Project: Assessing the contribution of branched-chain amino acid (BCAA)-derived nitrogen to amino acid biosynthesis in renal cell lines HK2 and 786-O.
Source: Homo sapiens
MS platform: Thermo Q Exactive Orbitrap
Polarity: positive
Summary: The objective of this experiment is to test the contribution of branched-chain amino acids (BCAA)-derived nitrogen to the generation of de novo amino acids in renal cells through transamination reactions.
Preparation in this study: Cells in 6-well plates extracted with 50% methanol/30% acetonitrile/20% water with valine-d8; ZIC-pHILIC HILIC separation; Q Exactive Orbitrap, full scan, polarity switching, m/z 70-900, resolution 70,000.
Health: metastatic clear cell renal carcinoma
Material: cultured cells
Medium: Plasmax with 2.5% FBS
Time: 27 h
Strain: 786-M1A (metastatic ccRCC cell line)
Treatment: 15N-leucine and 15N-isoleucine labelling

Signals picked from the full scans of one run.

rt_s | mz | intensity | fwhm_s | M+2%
158 | 186.221 | 1.4e5 | 6 | -
158 | 97.039 | 1.4e5 | 57 | -
158 | 251.137 | 1.3e5 | 5 | -
158 | 157.097 | 1.2e5 | 6 | -
158 | 208.117 | 1.2e5 | 6 | -
158 | 112.075 | 1.1e5 | 7 | -
158 | 212.128 | 1.0e5 | 5 | -
158 | 220.177 | 9.6e4 | 39 | -
159 | 213.073 | 9.4e5 | 9 | -
159 | 226.128 | 5.2e5 | 5 | -
159 | 172.096 | 3.6e5 | 55 | -
159 | 240.107 | 3.2e5 | 6 | -
159 | 147.076 | 3.2e5 | 5 | -
159 | 304.211 | 3.1e5 | 11 | -
159 | 203.139 | 2.9e5 | 7 | -
159 | 231.072 | 2.8e5 | 6 | -
159 | 258.169 | 2.5e5 | 5 | -
159 | 131.016 | 2.5e5 | 5 | -
159 | 198.112 | 2.1e5 | 10 | -
159 | 214.082 | 1.8e5 | 6 | -
159 | 364.341 | 1.7e5 | 79 | -
159 | 139.050 | 1.6e5 | 9 | -
159 | 121.039 | 1.4e5 | 4 | -
159 | 100.021 | 1.3e5 | 5 | -
159 | 100.080 | 1.3e5 | 6 | -
159 | 95.060 | 1.2e5 | 48 | -
159 | 223.081 | 1.1e5 | 5 | -
159 | 126.055 | 9.3e4 | 13 | -
161 | 216.066 | 5.8e5 | 22 | -
161 | 269.052 | 3.2e5 | 11 | -
161 | 250.050 | 3.1e5 | 33 | -
161 | 168.065 | 2.9e5 | 7 | -
161 | 250.093 | 2.9e5 | 6 | -
161 | 110.069 | 1.8e5 | 7 | -
161 | 440.147 | 1.7e5 | 5 | -
161 | 150.055 | 1.5e5 | 6 | -
161 | 227.102 | 1.3e5 | 48 | -
161 | 144.138 | 1.2e5 | 13 | -
161 | 188.091 | 9.9e4 | 6 | -
162 | 98.983 | 4.8e5 | 9 | -
162 | 405.198 | 2.3e5 | 88 | -
162 | 335.024 | 1.8e5 | 5 | -
163 | 369.350 | 1.2e5 | 9 | -
164 | 128.070 | 1.5e5 | 43 | -
164 | 129.138 | 1.2e5 | 9 | -
164 | 275.103 | 1.1e5 | 8 | -
164 | 184.081 | 8.2e4 | 29 | -
164 | 90.054 | 8.1e4 | 8 | -
166 | 94.065 | 9.7e4 | 8 | -
166 | 212.084 | 9.3e4 | 8 | -
167 | 252.108 | 1.6e5 | 8 | -
167 | 160.096 | 1.2e5 | 31 | -
168 | 146.165 | 9.1e5 | 53 | -
168 | 150.112 | 4.1e5 | 22 | -
168 | 220.083 | 3.9e5 | 9 | -
168 | 98.023 | 1.1e5 | 14 | -
170 | 159.062 | 1.7e5 | 8 | -
171 | 220.148 | 3.0e5 | 6 | -
171 | 196.080 | 1.5e5 | 43 | -
171 | 220.135 | 1.3e5 | 13 | -
171 | 112.120 | 1.2e5 | 39 | -
171 | 101.115 | 1.0e5 | 61 | -
171 | 333.188 | 1.0e5 | 14 | -
172 | 134.027 | 9.5e5 | 12 | -
172 | 324.091 | 9.0e5 | 17 | -
172 | 221.115 | 5.5e5 | 16 | -
172 | 245.117 | 1.0e5 | 13 | -
173 | 191.048 | 1.1e6 | 17 | -
173 | 461.209 | 4.1e5 | 10 | -
173 | 246.114 | 3.8e5 | 16 | -
173 | 264.081 | 3.7e5 | 17 | -
173 | 453.186 | 3.4e5 | 17 | -
173 | 233.151 | 2.8e5 | 12 | -
173 | 346.073 | 2.7e5 | 14 | -
173 | 90.055 | 2.6e5 | 8 | -
173 | 85.027 | 1.5e5 | 9 | -
173 | 108.081 | 1.4e5 | 105 | -
173 | 243.096 | 1.2e5 | 13 | -
173 | 147.168 | 1.1e5 | 31 | -
173 | 88.021 | 1.1e5 | 9 | -
173 | 370.045 | 1.0e5 | 14 | -
175 | 184.096 | 8.5e5 | 17 | -
175 | 98.984 | 6.6e5 | 28 | -
175 | 258.073 | 6.2e5 | 14 | -
175 | 323.094 | 2.7e5 | 18 | -
175 | 173.081 | 2.7e5 | 14 | -
175 | 323.180 | 1.3e5 | 17 | -
175 | 139.050 | 1.1e5 | 16 | -
175 | 345.076 | 8.3e4 | 10 | -
176 | 305.123 | 6.3e5 | 17 | -
176 | 220.208 | 2.3e5 | 16 | -
176 | 309.325 | 2.1e5 | 23 | -
176 | 304.073 | 1.9e5 | 13 | -
176 | 220.025 | 1.2e5 | 10 | -
176 | 129.077 | 1.1e5 | 30 | -
176 | 191.127 | 1.1e5 | 21 | -
176 | 348.028 | 1.0e5 | 35 | -
176 | 124.075 | 9.7e4 | 14 | -
177 | 274.164 | 4.0e5 | 14 | -
177 | 132.065 | 2.1e5 | 22 | -
177 | 220.204 | 1.5e5 | 12 | -
177 | 103.086 | 8.5e4 | 44 | -
179 | 142.086 | 1.7e5 | 45 | -
179 | 237.195 | 9.4e4 | 59 | -
180 | 176.091 | 1.5e5 | 65 | -
180 | 247.143 | 1.4e5 | 12 | -
180 | 250.987 | 1.1e5 | 42 | -
180 | 122.081 | 1.1e5 | 34 | -
180 | 349.328 | 9.5e4 | 24 | -
181 | 139.050 | 9.6e4 | 5 | -
181 | 230.139 | 9.1e4 | 16 | -
181 | 129.127 | 9.0e4 | 31 | -
181 | 430.070 | 8.6e4 | 33 | -
183 | 200.200 | 1.1e5 | 79 | -
183 | 212.128 | 1.0e5 | 33 | -
184 | 245.095 | 8.6e5 | 16 | -
184 | 198.087 | 3.2e5 | 20 | -
184 | 97.991 | 2.0e5 | 191 | -
184 | 90.055 | 1.4e5 | 6 | -
184 | 250.118 | 8.7e4 | 25 | -
184 | 252.003 | 8.2e4 | 30 | -
185 | 276.180 | 6.3e5 | 14 | -
185 | 348.325 | 3.1e5 | 26 | -
186 | 114.066 | 6.9e5 | 5 | -
186 | 165.075 | 4.4e5 | 18 | -
186 | 182.102 | 4.2e5 | 17 | -
186 | 187.057 | 3.4e5 | 18 | -
186 | 346.031 | 2.5e5 | 208 | -
186 | 267.077 | 2.2e5 | 16 | -
186 | 116.107 | 1.0e5 | 30 | -
186 | 146.081 | 1.0e5 | 25 | -
186 | 171.076 | 9.8e4 | 24 | -
186 | 270.180 | 8.4e4 | 33 | -
188 | 269.100 | 6.1e5 | 12 | -
188 | 139.018 | 4.8e5 | 206 | -
188 | 200.091 | 1.2e5 | 16 | -
188 | 144.927 | 1.1e5 | 54 | -
189 | 144.065 | 1.4e5 | 22 | -
189 | 316.187 | 1.0e5 | 25 | -
189 | 193.094 | 1.0e5 | 40 | -
189 | 254.172 | 8.3e4 | 24 | -
192 | 162.076 | 2.6e5 | 21 | -
192 | 112.050 | 1.4e5 | 18 | -
193 | 139.050 | 1.0e5 | 12 | -
193 | 281.294 | 1.0e5 | 25 | -
194 | 114.054 | 2.4e5 | 9 | -
194 | 169.033 | 1.5e5 | 9 | -
194 | 202.921 | 9.5e4 | 21 | -
194 | 318.899 | 8.5e4 | 34 | -
196 | 234.917 | 3.5e5 | 53 | -
196 | 274.909 | 2.0e5 | 39 | -
196 | 214.099 | 1.3e5 | 42 | -
197 | 98.984 | 5.8e5 | 9 | -
197 | 260.148 | 2.5e5 | 17 | -
197 | 141.065 | 2.5e5 | 23 | -
197 | 86.096 | 2.3e5 | 10 | -
197 | 168.946 | 1.9e5 | 51 | -
197 | 180.044 | 1.9e5 | 45 | -
197 | 350.986 | 8.5e4 | 30 | -
197 | 226.068 | 8.4e4 | 17 | -
198 | 137.058 | 4.3e5 | 12 | -
198 | 114.053 | 3.4e5 | 13 | -
198 | 345.086 | 3.1e5 | 18 | -
198 | 96.044 | 2.0e5 | 12 | -
198 | 340.881 | 1.1e5 | 38 | -
198 | 236.148 | 8.9e4 | 30 | -
199 | 218.102 | 9.7e4 | 14 | -
199 | 658.508 | 8.2e4 | 22 | -
201 | 126.066 | 1.2e5 | 12 | -
201 | 138.055 | 1.1e5 | 13 | -
202 | 114.055 | 3.9e5 | 9 | -
202 | 114.099 | 3.1e5 | 14 | -
202 | 218.127 | 2.4e5 | 8 | -
202 | 85.027 | 9.9e4 | 8 | -
204 | 111.117 | 1.0e6 | 6 | -
204 | 114.032 | 3.0e5 | 8 | -
204 | 289.046 | 1.1e5 | 10 | -
204 | 333.176 | 1.1e5 | 10 | -
204 | 235.169 | 8.7e4 | 17 | -
205 | 177.074 | 6.5e5 | 15 | -
205 | 152.022 | 3.7e5 | 14 | -
205 | 440.066 | 2.3e5 | 12 | -
205 | 234.133 | 2.1e5 | 281 | -
205 | 219.136 | 1.5e5 | 14 | -
205 | 158.173 | 8.4e4 | 10 | -
206 | 325.153 | 3.6e5 | 21 | -
206 | 442.063 | 2.0e5 | 12 | -
206 | 137.045 | 1.4e5 | 13 | -
206 | 158.030 | 1.0e5 | 6 | -
207 | 228.122 | 2.2e5 | 12 | -
207 | 86.071 | 1.5e5 | 14 | -
207 | 84.064 | 1.4e5 | 119 | -
207 | 245.149 | 9.1e4 | 31 | -
209 | 114.079 | 6.5e5 | 9 | -
209 | 114.061 | 3.8e5 | 12 | -
209 | 114.034 | 2.4e5 | 11 | -
209 | 114.072 | 2.3e5 | 17 | -
209 | 155.092 | 2.1e5 | 13 | -
209 | 217.014 | 1.7e5 | 17 | -
209 | 218.107 | 1.1e5 | 15 | -
209 | 242.151 | 1.0e5 | 31 | -
209 | 277.125 | 8.4e4 | 17 | -
210 | 111.117 | 9.7e5 | 8 | -
210 | 229.154 | 4.8e5 | 15 | -
210 | 352.197 | 3.2e5 | 15 | -
210 | 147.114 | 1.4e5 | 9 | -
210 | 254.994 | 1.1e5 | 52 | -
210 | 115.086 | 9.6e4 | 12 | -
210 | 154.122 | 8.4e4 | 37 | -
211 | 208.063 | 1.3e5 | 9 | -
211 | 158.117 | 1.1e5 | 40 | -
211 | 137.068 | 9.4e4 | 8 | -
211 | 131.106 | 8.4e4 | 17 | -
212 | 114.080 | 3.6e5 | 5 | -
214 | 136.075 | 9.0e5 | 17 | -
214 | 98.984 | 5.7e5 | 19 | -
215 | 242.157 | 2.5e5 | 162 | -
215 | 144.138 | 1.5e5 | 15 | -
215 | 104.107 | 1.5e5 | 10 | -
215 | 307.143 | 1.1e5 | 13 | -
215 | 204.112 | 8.6e4 | 6 | -
216 | 276.180 | 5.4e5 | 18 | -
216 | 131.049 | 2.7e5 | 6 | -
216 | 320.294 | 2.3e5 | 32 | -
216 | 263.109 | 9.2e4 | 12 | -
216 | 215.093 | 8.1e4 | 26 | -
218 | 210.050 | 4.5e5 | 13 | -
218 | 190.086 | 3.6e5 | 12 | -
218 | 107.049 | 2.1e5 | 14 | -
218 | 237.086 | 1.4e5 | 13 | -
218 | 404.217 | 1.4e5 | 12 | -
218 | 212.105 | 1.3e5 | 8 | -
218 | 158.092 | 1.1e5 | 13 | -
218 | 212.063 | 1.0e5 | 21 | -
218 | 300.289 | 8.5e4 | 23 | -
218 | 121.078 | 8.3e4 | 9 | -
219 | 118.065 | 4.8e5 | 13 | -
219 | 144.080 | 3.4e5 | 14 | -
219 | 149.059 | 3.1e5 | 13 | -
219 | 196.080 | 2.1e5 | 23 | -
219 | 492.086 | 2.0e5 | 10 | -
219 | 137.081 | 1.8e5 | 10 | -
219 | 397.110 | 1.1e5 | 10 | -
220 | 207.112 | 8.1e5 | 13 | -
220 | 220.182 | 2.1e5 | 265 | -
220 | 167.083 | 1.8e5 | 13 | -
220 | 212.084 | 1.6e5 | 23 | -
220 | 316.013 | 1.6e5 | 15 | -
220 | 214.099 | 1.5e5 | 29 | -
220 | 494.083 | 1.5e5 | 10 | -
220 | 139.050 | 1.2e5 | 13 | -
220 | 212.127 | 1.1e5 | 21 | -
221 | 216.066 | 5.2e5 | 27 | -
221 | 250.042 | 3.1e5 | 15 | -
221 | 118.050 | 2.4e5 | 22 | -
221 | 275.103 | 1.8e5 | 18 | -
221 | 120.076 | 1.6e5 | 12 | -
221 | 120.085 | 1.4e5 | 9 | -
221 | 213.094 | 1.2e5 | 26 | -
221 | 281.139 | 1.1e5 | 8 | -
221 | 430.070 | 1.0e5 | 32 | -
221 | 195.049 | 9.8e4 | 8 | -
221 | 250.987 | 8.7e4 | 29 | -
221 | 172.152 | 8.5e4 | 45 | -
221 | 232.040 | 8.1e4 | 9 | -
223 | 228.097 | 5.5e5 | 21 | -
223 | 195.087 | 2.9e5 | 28 | -
223 | 142.086 | 1.6e5 | 37 | -
223 | 101.107 | 1.6e5 | 111 | -
223 | 315.157 | 1.4e5 | 18 | -
223 | 228.268 | 1.2e5 | 56 | -
223 | 265.139 | 1.1e5 | 13 | -
223 | 342.201 | 9.4e4 | 28 | -
224 | 98.984 | 5.9e5 | 15 | -
224 | 159.062 | 4.0e5 | 15 | -
224 | 166.065 | 2.1e5 | 12 | -
224 | 212.086 | 1.2e5 | 15 | -
224 | 246.133 | 1.1e5 | 28 | -
225 | 204.112 | 1.0e5 | 14 | -
225 | 215.077 | 8.9e4 | 17 | -
226 | 132.102 | 5.8e5 | 10 | -
226 | 227.138 | 3.1e5 | 33 | -
226 | 129.077 | 8.7e4 | 40 | -
228 | 139.098 | 3.0e5 | 15 | -
229 | 112.112 | 6.1e5 | 13 | -
229 | 171.076 | 1.8e5 | 18 | -
229 | 146.081 | 1.1e5 | 35 | -
230 | 137.045 | 1.3e5 | 14 | -
232 | 136.075 | 8.5e5 | 9 | -
232 | 198.087 | 2.1e5 | 19 | -
232 | 219.097 | 1.7e5 | 17 | -
232 | 190.049 | 1.3e5 | 45 | -
232 | 159.027 | 1.1e5 | 16 | -
233 | 130.050 | 1.1e6 | 19 | -
233 | 201.123 | 1.5e5 | 29 | -
233 | 139.050 | 8.7e4 | 22 | -
234 | 187.107 | 2.2e5 | 27 | -
234 | 217.117 | 1.7e5 | 31 | -
234 | 274.909 | 1.4e5 | 23 | -
235 | 262.164 | 1.0e6 | 19 | -
235 | 179.048 | 9.7e4 | 40 | -
235 | 316.187 | 9.3e4 | 26 | -
237 | 88.075 | 6.2e5 | 20 | -
238 | 309.203 | 2.8e5 | 24 | -
238 | 133.105 | 2.6e5 | 9 | -
238 | 148.096 | 1.4e5 | 24 | -
239 | 136.075 | 9.0e5 | 6 | -
239 | 350.986 | 1.4e5 | 22 | -
239 | 348.989 | 1.2e5 | 22 | -
239 | 611.183 | 1.0e5 | 68 | -
240 | 134.102 | 5.8e5 | 8 | -
242 | 112.050 | 8.2e5 | 17 | -
242 | 121.072 | 1.7e5 | 10 | -
242 | 204.090 | 1.2e5 | 22 | -
243 | 250.079 | 2.2e5 | 15 | -
243 | 102.066 | 2.2e5 | 14 | -
243 | 106.086 | 2.0e5 | 64 | -
243 | 142.117 | 1.1e5 | 55 | -
244 | 88.075 | 7.3e5 | 34 | -
244 | 310.234 | 3.6e5 | 136 | -
244 | 405.198 | 2.8e5 | 52 | -
244 | 104.107 | 1.1e5 | 8 | -
244 | 113.047 | 9.4e4 | 14 | -
246 | 283.026 | 9.1e4 | 22 | -
247 | 204.154 | 2.4e5 | 15 | -
248 | 173.128 | 4.1e5 | 17 | -
248 | 217.055 | 2.3e5 | 42 | -
248 | 459.098 | 2.3e5 | 15 | -
249 | 174.125 | 7.1e5 | 17 | -
249 | 460.099 | 1.9e5 | 10 | -
249 | 176.065 | 1.6e5 | 11 | -
249 | 306.180 | 1.4e5 | 47 | -
249 | 132.106 | 1.1e5 | 13 | -
249 | 211.068 | 8.8e4 | 19 | -
251 | 132.096 | 1.6e5 | 14 | -
251 | 132.086 | 1.0e5 | 13 | -
251 | 342.201 | 9.4e4 | 13 | -
251 | 85.048 | 9.0e4 | 11 | -
252 | 371.229 | 3.6e5 | 9 | -
252 | 129.102 | 3.2e5 | 14 | -
252 | 204.149 | 3.2e5 | 10 | -
252 | 148.060 | 2.3e5 | 22 | -
252 | 177.062 | 2.1e5 | 13 | -
252 | 461.096 | 2.0e5 | 24 | -
252 | 383.216 | 1.1e5 | 38 | -
252 | 217.068 | 8.4e4 | 17 | -
252 | 463.092 | 8.3e4 | 10 | -
253 | 204.112 | 8.6e5 | 10 | -
253 | 204.109 | 3.0e5 | 11 | -
253 | 198.185 | 2.3e5 | 252 | -
253 | 204.201 | 2.2e5 | 19 | -
253 | 204.158 | 2.0e5 | 8 | -
253 | 204.041 | 1.8e5 | 17 | -
253 | 132.107 | 1.4e5 | 14 | -
253 | 128.070 | 1.3e5 | 44 | -
253 | 95.060 | 1.3e5 | 23 | -
253 | 204.145 | 1.3e5 | 9 | -
253 | 212.105 | 1.1e5 | 14 | -
255 | 144.102 | 3.0e5 | 27 | -
255 | 133.094 | 2.4e5 | 10 | -
255 | 189.086 | 2.2e5 | 18 | -
255 | 419.313 | 1.9e5 | 43 | -
255 | 82.052 | 1.9e5 | 138 | -
255 | 212.086 | 1.6e5 | 17 | -
255 | 156.102 | 9.9e4 | 17 | -
256 | 100.112 | 9.6e5 | 25 | -
256 | 145.049 | 5.0e5 | 17 | -
256 | 205.120 | 4.2e5 | 20 | -
256 | 131.047 | 2.0e5 | 13 | -
256 | 236.072 | 2.0e5 | 81 | -
256 | 184.058 | 1.2e5 | 9 | -
256 | 400.886 | 1.0e5 | 24 | -
256 | 372.232 | 9.6e4 | 10 | -
257 | 98.984 | 5.9e5 | 27 | -
257 | 99.055 | 2.3e5 | 211 | -
257 | 147.983 | 2.1e5 | 14 | -
257 | 209.092 | 1.3e5 | 14 | -
257 | 395.355 | 1.2e5 | 17 | -
257 | 571.459 | 9.1e4 | 10 | -
257 | 658.508 | 8.9e4 | 19 | -
258 | 118.051 | 2.3e5 | 8 | -
258 | 204.101 | 1.9e5 | 15 | -
258 | 206.146 | 1.3e5 | 18 | -
258 | 199.180 | 1.2e5 | 14 | -
260 | 204.133 | 8.9e5 | 22 | -
260 | 118.081 | 7.7e5 | 10 | -
260 | 118.099 | 7.1e5 | 11 | -
260 | 204.152 | 4.9e5 | 9 | -
260 | 116.070 | 3.6e5 | 22 | -
260 | 204.086 | 1.5e5 | 19 | -
260 | 122.081 | 1.2e5 | 11 | -
261 | 85.027 | 2.1e5 | 19 | -
261 | 204.098 | 2.0e5 | 9 | -
261 | 264.159 | 1.8e5 | 5 | -
261 | 106.050 | 1.5e5 | 4 | -
261 | 164.076 | 1.4e5 | 13 | -
261 | 338.266 | 1.4e5 | 59 | -
261 | 144.927 | 9.9e4 | 17 | -
261 | 214.068 | 9.7e4 | 13 | -
262 | 311.238 | 8.7e4 | 34 | -
